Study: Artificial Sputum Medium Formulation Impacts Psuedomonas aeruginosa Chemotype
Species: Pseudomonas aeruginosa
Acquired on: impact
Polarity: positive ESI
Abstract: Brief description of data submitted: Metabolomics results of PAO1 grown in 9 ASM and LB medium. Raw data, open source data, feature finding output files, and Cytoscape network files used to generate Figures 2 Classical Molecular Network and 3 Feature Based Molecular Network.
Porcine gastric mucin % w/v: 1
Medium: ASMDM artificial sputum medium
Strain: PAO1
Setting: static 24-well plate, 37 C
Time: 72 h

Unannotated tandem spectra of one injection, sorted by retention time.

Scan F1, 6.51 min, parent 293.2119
strong (>30%): 159.0685 185.0842
medium (5-30%): 172.0757 184.0742 191.0569 198.0918 210.0919 224.1099 266.1577 293.2137

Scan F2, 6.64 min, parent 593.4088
strong (>30%): 296.2002 298.2159
medium (5-30%): 185.0830 297.2037 299.2203

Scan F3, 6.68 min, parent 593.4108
strong (>30%): 296.2012 298.2167
medium (5-30%): 297.2054 299.2203

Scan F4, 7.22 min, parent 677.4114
strong (>30%): 129.0536 147.0651 153.1288 161.1313 171.1378 179.1441 184.0729 239.0906 252.0655 293.1239

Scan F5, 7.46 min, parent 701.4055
strong (>30%): 701.4055
medium (5-30%): 184.0724 315.1040 409.2905 410.2953 503.2459 555.3485
weak (<5%): 211.1300 531.2762 556.3508

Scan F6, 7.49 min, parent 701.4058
strong (>30%): 701.4056
medium (5-30%): 184.0723 315.1035 409.2909 410.2960 503.2433 555.3486
weak (<5%): 211.1295 316.1082 556.3521

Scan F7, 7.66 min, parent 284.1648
strong (>30%): 146.0616 174.0534 175.0617 186.0538 284.1639
medium (5-30%): 147.0660 188.0697 189.0760 199.0621 200.0707

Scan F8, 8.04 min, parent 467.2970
strong (>30%): 325.1978 467.2976
medium (5-30%): 155.0680 211.0892 260.1654 297.1672 307.1857 335.2207 336.2224 353.2292

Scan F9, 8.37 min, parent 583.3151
strong (>30%): 583.3146
weak (<5%): 254.1117 260.1681 286.1780 288.1938 343.1580 345.1611 525.8943 543.9025 581.3694

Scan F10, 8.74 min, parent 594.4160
strong (>30%): 594.4156
medium (5-30%): 210.0770
weak (<5%): 97.0648 309.1613 310.3138 325.2092 395.2737 579.3954 579.4346 592.4027

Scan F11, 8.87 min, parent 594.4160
strong (>30%): 594.4152
medium (5-30%): 310.3061
weak (<5%): 103.0757 184.0709 186.1866 198.0939 297.2368 309.3270 579.3895 580.3979

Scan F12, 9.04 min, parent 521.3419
strong (>30%): 521.3425
medium (5-30%): 237.1450 260.1623 307.1860 351.2137 352.2139 379.2458 380.2491 519.2615
weak (<5%): 210.0773

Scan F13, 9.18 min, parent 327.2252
strong (>30%): 186.2191 284.2915 285.2995 327.2251
medium (5-30%): 130.1208 186.0498 188.1470 195.1739 210.1260 299.1840

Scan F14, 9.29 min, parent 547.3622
strong (>30%): 233.1128 547.3615
medium (5-30%): 125.0959 205.0809 211.0893 213.0999 234.1167 261.1420 375.2136 403.2457

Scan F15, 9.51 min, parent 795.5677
strong (>30%): 146.9803 184.0711 782.5600 783.5633
medium (5-30%): 162.9548 599.4970 625.5126 723.4905 739.4669 749.5072

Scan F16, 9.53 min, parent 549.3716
strong (>30%): 549.3730
medium (5-30%): 237.1445 335.2184 379.2433 407.2715
weak (<5%): 288.1963 298.3502 336.2186 380.2427 408.2867

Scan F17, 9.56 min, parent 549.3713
strong (>30%): 549.3710
medium (5-30%): 237.1445 264.2650 288.1953 298.3499 335.2159 336.2202 379.2450 380.2469 407.2758

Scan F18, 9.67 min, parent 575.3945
strong (>30%): 575.3934
medium (5-30%): 232.0633 236.0964 307.1880 361.2323 405.2659 406.2691 407.2778 433.2924 573.3719

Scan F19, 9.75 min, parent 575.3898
strong (>30%): 575.3892
medium (5-30%): 263.1627 335.2194 405.2604 406.2643 433.2916
weak (<5%): 336.2238 353.2260 361.2323 434.2973

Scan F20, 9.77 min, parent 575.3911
strong (>30%): 575.3920
medium (5-30%): 335.2181 387.2527 405.2616 433.2925 434.2959
weak (<5%): 211.1303 361.2354 379.2447 406.2617

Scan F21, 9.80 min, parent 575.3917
strong (>30%): 433.2938 575.3911
medium (5-30%): 335.2177 405.2603 434.2950
weak (<5%): 260.1634 263.1631 353.2272 361.2366 519.2563

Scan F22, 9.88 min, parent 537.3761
strong (>30%): 537.3766
medium (5-30%): 258.1505 282.2826 349.2355 350.2398 353.2302 377.2681 381.2635 497.2817 498.2810

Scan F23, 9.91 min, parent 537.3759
strong (>30%): 497.2783 537.3749
medium (5-30%): 258.1494 260.1647 282.2803 349.2350 353.2280 381.2614 441.2144 498.2814

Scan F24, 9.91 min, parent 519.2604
strong (>30%): 240.1374 519.2595
medium (5-30%): 183.0672 241.1413 260.1646
weak (<5%): 184.0751 197.0824 198.0939 517.3758 517.4225

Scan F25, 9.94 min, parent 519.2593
strong (>30%): 240.1374 519.2596
medium (5-30%): 183.0669 184.0728 241.1436 260.1646
weak (<5%): 197.0830 363.1736 517.4178

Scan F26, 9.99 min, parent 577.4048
strong (>30%): 407.2746 577.4044
medium (5-30%): 237.1428 363.2480 408.2745 435.3071
weak (<5%): 335.2199 379.2425 519.2549 575.3867

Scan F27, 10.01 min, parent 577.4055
strong (>30%): 577.4057
medium (5-30%): 237.1463 363.2512 407.2752 408.2808 435.3101
weak (<5%): 364.2516 379.2431 436.3121 575.3998

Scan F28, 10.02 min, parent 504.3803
strong (>30%): 504.3808
medium (5-30%): 488.3526
weak (<5%): 82.0753 109.1004 179.1769 263.1295 369.3252 470.3370 478.3664 489.3574

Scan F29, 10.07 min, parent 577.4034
strong (>30%): 577.4047
medium (5-30%): 363.2488 407.2744 408.2799
weak (<5%): 237.1460 265.1768 335.2195 379.2435 389.2620 435.3074

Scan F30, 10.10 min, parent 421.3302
strong (>30%): 146.9818 421.3281
medium (5-30%): 99.0826 146.1041 161.1000 167.0346 168.0999 228.2046 309.1431 321.1440

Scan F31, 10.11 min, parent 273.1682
strong (>30%): 273.1683
medium (5-30%): 130.0693 146.0613 159.0661 160.0739 173.0763 175.0610 186.0559 188.0694 232.0603

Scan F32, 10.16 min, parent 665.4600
strong (>30%): 665.4578
medium (5-30%): 335.2182 353.2304 381.2622 477.3172 495.3287 523.3629
weak (<5%): 307.1888 325.2012 496.3344

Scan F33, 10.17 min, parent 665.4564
strong (>30%): 665.4557
medium (5-30%): 325.1979 335.2182 353.2281 381.2606 477.3148 495.3270 505.3489 523.3563 524.3623

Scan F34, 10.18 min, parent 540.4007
strong (>30%): 258.1470
medium (5-30%): 259.1495 260.1619 276.1579 497.2763 538.4134 540.4037
weak (<5%): 159.0669 286.1784 288.1973

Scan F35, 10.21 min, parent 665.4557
strong (>30%): 665.4553
medium (5-30%): 325.1987 335.2186 363.2486 364.2474 381.2567 495.2589 495.3237 505.3444 663.4360

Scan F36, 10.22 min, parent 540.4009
strong (>30%): 258.1466 260.1610 497.2762
medium (5-30%): 259.1491 276.1559 288.1954 498.2824 538.4074 538.5387 540.4080

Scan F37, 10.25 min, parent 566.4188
strong (>30%): 286.1783
medium (5-30%): 260.1637 282.2781 284.1635 287.1816 288.1940 290.1212 304.1889 566.4184
weak (<5%): 305.1925

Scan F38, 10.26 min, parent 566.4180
strong (>30%): 286.1793
medium (5-30%): 260.1646 282.2782 284.1640 287.1822 288.1941 304.1908 310.3092 566.4214
weak (<5%): 305.1945

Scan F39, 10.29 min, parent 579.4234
strong (>30%): 579.4226
medium (5-30%): 363.2521 381.2633 391.2842 409.2942 410.2986
weak (<5%): 211.1315 364.2538 382.2664 392.2844

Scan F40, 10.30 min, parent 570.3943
strong (>30%): 260.1639
medium (5-30%): 175.0607 261.1687 286.1782 288.1978 568.4274
weak (<5%): 153.1273 242.1501 287.1827 292.1718

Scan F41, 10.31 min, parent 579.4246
strong (>30%): 579.4241
medium (5-30%): 363.2514 381.2626 391.2834 409.2933 410.2982 437.3259 577.4032
weak (<5%): 353.2357 411.3037

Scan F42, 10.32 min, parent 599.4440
strong (>30%): 269.1654 599.4445
medium (5-30%): 260.1638 270.1682 288.1957 296.2044 313.2758 361.2126
weak (<5%): 287.1811 343.2039

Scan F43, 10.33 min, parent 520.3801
strong (>30%): 260.1651
medium (5-30%): 240.1376 258.1519 261.1682 268.1710 518.4370

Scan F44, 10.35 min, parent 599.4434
strong (>30%): 269.1647 599.4451
medium (5-30%): 260.1670 270.1730 286.1797 287.1805 288.1964 313.2730 343.2036 361.2130

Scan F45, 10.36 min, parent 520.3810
strong (>30%): 240.1379 258.1490 260.1647
medium (5-30%): 183.0686 184.0747 241.1424 259.1521 268.1713 284.1653 518.4426

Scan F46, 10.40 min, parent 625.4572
strong (>30%): 269.1641 625.4556
medium (5-30%): 270.1703 287.1763 339.2909 343.2028 361.2118 362.2171 525.9020 526.8917

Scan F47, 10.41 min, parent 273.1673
strong (>30%): 175.0627 273.1655
medium (5-30%): 146.0615 148.0893 159.0665 161.1335 172.0702 188.0720 210.0669 212.0682

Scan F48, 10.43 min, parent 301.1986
strong (>30%): 301.1977
medium (5-30%): 128.0479 132.1166 145.1004 146.0619 175.0614 188.0718 284.1631
weak (<5%): 185.1001 194.0759

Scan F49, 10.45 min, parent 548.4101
strong (>30%): 260.1645 268.1697 284.1639
medium (5-30%): 261.1678 269.1731 285.1681 288.1955
weak (<5%): 183.0691 184.0745 296.2013

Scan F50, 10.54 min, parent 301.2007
strong (>30%): 301.1992
medium (5-30%): 97.1012 146.0623 159.1958 255.1582
weak (<5%): 96.0460 175.0666 200.1059 211.1287

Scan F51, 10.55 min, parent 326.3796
strong (>30%): 326.3814
medium (5-30%): 98.9827 134.0933 137.0647 157.0795 159.0726 175.0660 186.2249 187.2258 245.9634

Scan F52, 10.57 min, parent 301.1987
strong (>30%): 301.1991
medium (5-30%): 119.0841 169.1266 175.0608 231.0839
weak (<5%): 117.0673 204.1095 255.1531

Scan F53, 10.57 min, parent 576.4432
strong (>30%): 294.1858 295.1877 296.2018
medium (5-30%): 172.0764 184.0742 185.0834 268.1696 297.2040 574.4817 576.4395

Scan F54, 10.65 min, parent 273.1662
strong (>30%): 175.0626 273.1664
medium (5-30%): 97.0650 135.1189 159.0696 160.0678 162.0641 188.0708 200.1426 256.1310

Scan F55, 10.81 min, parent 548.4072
strong (>30%): 286.1784
medium (5-30%): 260.1630 287.1813
weak (<5%): 288.1866

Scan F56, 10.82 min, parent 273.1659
strong (>30%): 273.1647
medium (5-30%): 159.0614 172.0740 175.0626 200.0685 230.2479 232.0616 271.1827

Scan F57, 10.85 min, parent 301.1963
strong (>30%): 301.1958
medium (5-30%): 160.1132 187.0983 289.0097 299.3185
weak (<5%): 117.0680 188.0448

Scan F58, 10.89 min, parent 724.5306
strong (>30%): 724.5294
medium (5-30%): 240.1557 685.4290
weak (<5%): 222.1454 467.3681 468.2959 552.4229 638.4903 686.4341 706.5252

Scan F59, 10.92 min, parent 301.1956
strong (>30%): 301.1949
medium (5-30%): 203.1770 213.0720
weak (<5%): 159.1139 242.2384

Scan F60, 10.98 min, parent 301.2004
strong (>30%): 301.1998
medium (5-30%): 107.0865 117.0727 212.0719 241.2360 255.1685 284.1808
weak (<5%): 137.1330 147.0688 157.0796

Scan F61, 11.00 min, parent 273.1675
strong (>30%): 273.1670
medium (5-30%): 159.0653 172.0739 175.0657
weak (<5%): 95.0855 116.0525 150.1060 158.0650 173.9849 232.0583

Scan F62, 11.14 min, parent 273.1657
strong (>30%): 273.1677
medium (5-30%): 158.0621 159.0684 175.0613 185.0844 188.0688 201.0786
weak (<5%): 148.0887

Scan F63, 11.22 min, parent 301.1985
strong (>30%): 301.1988
medium (5-30%): 117.0692 159.1174 187.0907 197.1141 211.0742 255.1549 286.1812

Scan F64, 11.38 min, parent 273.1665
strong (>30%): 273.1676
medium (5-30%): 175.0598 232.0624
weak (<5%): 113.0780 144.9883 159.0696 160.0739 171.0600 172.0764 188.0690

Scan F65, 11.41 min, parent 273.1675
strong (>30%): 273.1668
medium (5-30%): 150.1366 159.0696 172.0738 175.0636 186.0559 232.0630
weak (<5%): 104.9883

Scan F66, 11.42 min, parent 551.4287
strong (>30%): 286.1797 288.1951
medium (5-30%): 287.1839 289.1985

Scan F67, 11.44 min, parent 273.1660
strong (>30%): 273.1676
medium (5-30%): 146.0939 173.0779 232.0627
weak (<5%): 108.0575

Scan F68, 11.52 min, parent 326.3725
strong (>30%): 326.3723
medium (5-30%): 186.2206
weak (<5%): 173.1291 187.2183

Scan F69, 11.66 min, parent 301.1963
strong (>30%): 301.1960
medium (5-30%): 118.0788 157.0929 231.1683
weak (<5%): 188.0786 210.0797 215.1296 217.1040 241.1353

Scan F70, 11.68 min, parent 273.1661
strong (>30%): 273.1666
medium (5-30%): 130.0633 172.0744 176.0650 212.2008 232.0616
weak (<5%): 132.0529 149.0753 173.0795 226.1272

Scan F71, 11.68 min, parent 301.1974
strong (>30%): 301.1974
medium (5-30%): 91.0549 159.1171 197.1140 212.2398 238.2211 255.1618

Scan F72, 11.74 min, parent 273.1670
strong (>30%): 273.1674
medium (5-30%): 109.0239 123.1138 149.0680 159.0660 212.2016 230.1368 270.7202

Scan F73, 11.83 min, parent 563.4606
strong (>30%): 563.4612
weak (<5%): 123.0428 154.1283 267.2613 274.1797 279.2346 283.2787 299.2153 327.3379 521.2643

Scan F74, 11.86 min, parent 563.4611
strong (>30%): 563.4576
weak (<5%): 182.1881 258.8980 275.1575 318.9175 403.2579 419.2264 488.8846 525.8931 561.3400

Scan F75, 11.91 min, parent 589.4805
strong (>30%): 589.4774
medium (5-30%): 529.8906
weak (<5%): 100.1130 121.1004 258.8995 289.2171 303.1148 316.2263 448.2720 528.9489

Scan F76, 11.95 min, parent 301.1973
strong (>30%): 301.1969
medium (5-30%): 117.0669 159.1160

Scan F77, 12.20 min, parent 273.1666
strong (>30%): 273.1656
medium (5-30%): 144.9886 159.0722 212.1944 232.0610 257.0972

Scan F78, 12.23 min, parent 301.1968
strong (>30%): 301.1973
weak (<5%): 185.1167 242.1565

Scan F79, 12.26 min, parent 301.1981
strong (>30%): 301.1972
medium (5-30%): 99.1138 111.0016 157.0803 255.1568
weak (<5%): 134.9893 177.0978 183.0660

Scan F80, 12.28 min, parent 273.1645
strong (>30%): 273.1645
medium (5-30%): 79.0525 111.0409 111.1154 113.0957 159.0681 175.0639 193.0449 214.2364 232.0596

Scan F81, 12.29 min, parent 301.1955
strong (>30%): 301.1974
medium (5-30%): 112.0451 156.0392 255.1528 299.3488
weak (<5%): 117.0712 119.0746 158.1228 159.0654 240.2288

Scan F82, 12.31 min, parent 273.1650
strong (>30%): 273.1660
medium (5-30%): 92.0631 129.0589 130.1597 133.1001 137.0999 172.0747 188.0726 204.1075 232.0609

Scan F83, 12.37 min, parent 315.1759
strong (>30%): 315.1772
medium (5-30%): 100.0752 155.0662 170.1038 185.0758 188.0414 189.1638 216.1245 217.1070 313.2314

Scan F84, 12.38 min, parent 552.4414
strong (>30%): 288.1947 550.6274
medium (5-30%): 289.1997
weak (<5%): 286.1813

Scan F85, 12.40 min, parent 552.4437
strong (>30%): 288.1960 550.6315
medium (5-30%): 289.1992
weak (<5%): 286.1832

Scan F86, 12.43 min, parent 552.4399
strong (>30%): 288.1953 550.6292
medium (5-30%): 260.1658 286.1790 289.1997
weak (<5%): 162.0533 298.3462 313.1782

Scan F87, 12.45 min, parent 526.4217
strong (>30%): 260.1612 288.1930
medium (5-30%): 261.1643 289.1965 526.4240
weak (<5%): 262.1730 287.8587 353.1358 524.5998

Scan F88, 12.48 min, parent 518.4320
strong (>30%): 518.4318
weak (<5%): 69.0700 185.1134 217.1079 277.1697 316.3197 392.9934 405.3322 503.4121 516.5137

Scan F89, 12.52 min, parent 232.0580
strong (>30%): 232.0576
medium (5-30%): 108.0806 132.1023 136.0621 144.9899 149.0671

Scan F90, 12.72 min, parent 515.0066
strong (>30%): 104.9916 186.9946 268.9973
weak (<5%): 187.9969 270.0020

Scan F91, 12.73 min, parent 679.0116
strong (>30%): 186.9946 268.9976
medium (5-30%): 104.9923 270.0022 433.0044
weak (<5%): 351.0010

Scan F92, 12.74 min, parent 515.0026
strong (>30%): 104.9911 186.9933 268.9958
weak (<5%): 187.9963

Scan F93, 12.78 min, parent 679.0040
strong (>30%): 186.9920 268.9945
medium (5-30%): 104.9905 269.9989 432.9983
weak (<5%): 187.9926 350.9965

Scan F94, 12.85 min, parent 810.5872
strong (>30%): 146.9795 184.0710 751.5164 808.5714 810.5864
medium (5-30%): 625.5084 626.5126 627.5231 749.5016 750.5037
